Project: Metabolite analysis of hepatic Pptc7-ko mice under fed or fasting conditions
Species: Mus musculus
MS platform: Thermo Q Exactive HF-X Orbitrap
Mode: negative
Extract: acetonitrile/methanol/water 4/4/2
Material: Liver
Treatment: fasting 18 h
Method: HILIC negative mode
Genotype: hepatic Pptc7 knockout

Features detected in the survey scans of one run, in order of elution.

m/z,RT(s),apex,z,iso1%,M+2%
439.194,135,9.0e5,-,-,-
157.122,135,8.9e5,-,-,-
313.898,135,8.8e5,-,-,-
253.144,135,8.8e5,-,-,-
522.330,135,8.4e5,-,-,-
595.290,135,8.4e5,-,-,-
139.006,135,8.3e5,-,-,-
736.491,135,8.2e5,1,56,-
251.078,135,7.9e5,-,-,-
145.086,135,7.8e5,-,-,-
83.024,135,7.7e5,-,-,-
208.072,135,7.2e5,-,-,-
328.964,135,7.1e5,-,-,-
412.825,135,7.1e5,-,-,-
129.091,135,7.1e5,-,-,-
386.077,135,7.0e5,-,-,-
227.201,135,6.9e5,-,-,-
431.228,135,6.8e5,-,-,-
143.107,135,6.3e5,-,-,-
313.119,135,5.7e5,-,-,-
250.986,135,5.7e5,-,-,-
305.000,135,5.6e5,-,-,-
196.902,135,5.4e5,-,-,-
346.063,135,5.4e5,-,-,-
125.023,135,1.7e6,-,-,-
115.039,135,1.4e6,-,-,-
145.013,135,1.3e6,-,-,-
74.024,135,7.4e5,-,-,-
712.492,135,6.7e5,1,51,-
76.969,135,5.2e5,-,-,-
71.013,136,1.3e6,-,-,-
274.880,136,1.2e6,-,-,-
137.035,136,8.7e5,-,-,-
173.957,137,4.4e6,-,-,-
309.095,137,4.4e6,1,13,-
234.928,137,1.5e6,-,-,-
155.946,137,8.9e5,-,-,-
232.694,137,7.6e5,-,-,-
550.360,137,7.2e5,-,-,-
594.788,137,6.7e5,1,37,-
716.517,137,6.3e5,-,-,-
401.218,137,5.9e5,-,-,-
534.820,137,5.3e5,-,-,-
374.894,137,4.4e6,1,22,17
174.954,137,2.9e6,-,-,-
314.873,137,1.5e6,-,-,-
332.884,137,1.5e6,1,25,-
185.012,137,1.4e6,-,-,-
370.923,137,8.4e5,-,-,-
337.236,138,5.3e5,-,-,-
85.003,139,2.1e6,-,-,-
414.887,139,1.4e6,-,-,-
315.927,139,1.3e6,-,-,-
336.909,139,1.2e6,1,17,-
392.851,139,1.2e6,-,-,-
456.843,139,6.0e5,-,-,-
135.970,140,2.8e6,-,-,-
129.018,140,2.4e6,-,-,-
392.905,140,1.5e6,-,-,-
474.853,140,1.3e6,1,30,-
396.931,140,1.0e6,-,-,-
174.961,140,6.6e5,-,-,-
234.976,140,5.6e5,-,-,-
133.946,140,1.4e6,-,-,-
513.527,140,8.7e5,-,-,-
172.810,140,6.1e5,-,-,-
229.035,141,9.7e5,-,-,-
254.961,142,3.2e6,-,-,-
140.009,142,2.5e6,-,-,-
114.935,142,2.1e6,-,-,-
516.810,142,7.5e5,-,-,-
97.003,142,7.0e5,-,-,-
172.036,142,5.4e5,-,-,-
146.907,143,1.0e6,-,-,-
112.014,143,6.1e5,-,-,-
330.901,143,5.9e5,-,-,-
135.043,144,1.9e6,-,-,-
254.906,144,1.1e6,-,-,-
183.015,144,6.3e5,-,-,-
156.943,144,5.9e5,-,-,-
167.979,144,5.4e5,-,-,-
396.876,144,5.4e5,-,-,-
119.975,144,4.1e6,-,-,-
84.950,144,3.2e6,-,-,-
147.029,144,1.7e6,-,-,-
107.035,144,1.2e6,-,-,-
142.014,144,7.1e5,-,-,-
233.978,144,6.5e5,-,-,-
85.999,145,9.5e5,-,-,-
312.095,145,5.6e5,-,-,-
515.031,147,5.9e5,-,-,-
226.144,147,7.8e5,-,-,-
91.029,149,8.6e5,-,-,-
384.152,149,3.1e6,-,-,-
596.288,149,2.7e6,-,-,-
267.093,149,1.4e6,-,-,-
356.121,149,6.4e5,-,-,-
135.970,150,2.7e6,-,-,-
114.935,151,2.4e6,-,-,-
171.042,151,6.0e5,-,-,-
330.089,152,1.7e6,-,-,-
398.132,152,1.2e6,1,20,-
228.160,152,1.1e6,1,17,-
303.070,152,9.8e5,-,-,-
304.063,152,3.0e6,1,13,-
114.935,153,2.3e6,-,-,-
370.100,153,1.2e6,1,16,-
597.290,153,8.2e5,-,-,-
213.038,153,7.1e5,-,-,-
599.262,154,6.8e5,-,-,-
130.956,155,6.3e5,-,-,-
119.946,156,1.1e6,-,-,-
295.042,156,5.3e5,-,-,-
135.970,156,2.4e6,-,-,-
208.934,156,1.6e6,-,-,-
210.931,156,6.5e5,-,-,-
112.998,156,5.7e5,-,-,-
116.972,157,8.0e5,-,-,-
123.901,160,1.3e6,-,-,-
135.970,160,2.5e6,-,-,-
114.935,160,2.4e6,-,-,-
202.033,160,2.0e6,-,-,-
500.268,160,5.8e5,-,-,-
199.058,162,1.8e6,1,9,-
142.019,162,1.8e6,-,-,-
291.021,162,9.8e5,-,-,-
213.043,162,5.2e5,-,-,-
140.908,162,5.4e5,-,-,-
116.972,163,6.9e5,-,-,-
116.024,164,1.6e6,-,-,-
91.029,164,9.3e5,-,-,-
79.956,164,7.1e5,-,-,-
136.006,164,4.3e6,-,-,-
285.207,164,2.8e6,1,18,-
361.202,164,2.1e6,1,22,-
307.189,164,6.3e5,-,-,-
555.272,164,5.4e5,-,-,-
244.897,166,7.1e5,-,-,-
124.971,168,7.0e5,-,-,-
146.850,168,6.2e5,-,-,-
154.876,168,5.7e5,-,-,-
122.021,168,5.6e5,-,-,-
276.969,169,1.4e6,-,-,-
185.006,169,7.1e5,-,-,-
113.021,169,5.2e5,-,-,-
594.272,169,1.6e6,1,35,-
85.003,172,1.9e6,-,-,-
128.009,173,6.8e5,-,-,-
91.029,176,1.0e6,-,-,-
267.160,177,2.0e6,-,-,-
87.008,178,1.7e6,-,-,-
253.144,178,8.1e5,-,-,-
261.024,178,7.0e5,-,-,-
509.289,178,6.3e5,1,32,-
670.289,178,5.6e5,-,-,-
157.012,178,2.3e6,-,-,-
116.024,178,1.7e6,-,-,-
200.129,179,4.4e6,1,11,-
128.017,180,8.5e5,-,-,-
135.058,181,7.0e5,-,-,-
134.929,182,1.7e6,-,-,-
135.134,182,7.1e5,-,-,-
385.223,183,1.5e6,-,-,-
135.131,183,1.1e6,-,-,-
507.272,183,1.2e6,1,29,-
175.024,183,5.6e5,-,-,-
85.003,187,1.7e6,-,-,-
135.003,190,5.8e5,-,-,-
255.160,190,5.4e5,-,-,-
299.037,191,1.2e6,-,-,-
886.553,191,6.7e5,1,41,-
85.003,191,2.1e6,-,-,-
117.928,191,5.3e5,-,-,-
217.034,192,5.0e6,-,-,-
220.008,192,3.7e6,-,-,-
308.996,192,9.7e5,-,-,-
390.945,192,5.5e5,-,-,-
136.027,192,2.8e6,-,-,-
417.056,193,5.2e5,-,-,-
401.082,194,3.9e6,1,16,-
483.085,194,1.5e6,1,18,-
371.207,194,8.6e5,-,-,-
375.054,194,6.9e5,-,-,-
135.970,195,2.3e6,-,-,-
516.282,195,8.4e5,-,-,-
135.059,196,9.8e5,-,-,-
91.029,196,8.7e5,-,-,-
279.039,199,3.4e6,-,-,-
82.029,199,1.2e6,-,-,-
402.151,199,6.7e5,-,-,-
341.039,199,5.8e5,-,-,-
326.068,199,1.1e6,1,17,-
361.125,199,1.0e6,-,-,-
333.094,199,9.5e5,-,-,-
122.024,199,6.8e5,-,-,-
286.068,199,5.8e5,-,-,-
111.019,202,3.6e6,1,6,-
152.034,202,1.7e6,-,-,-
82.029,202,1.4e6,-,-,-
304.087,202,9.1e5,-,-,-
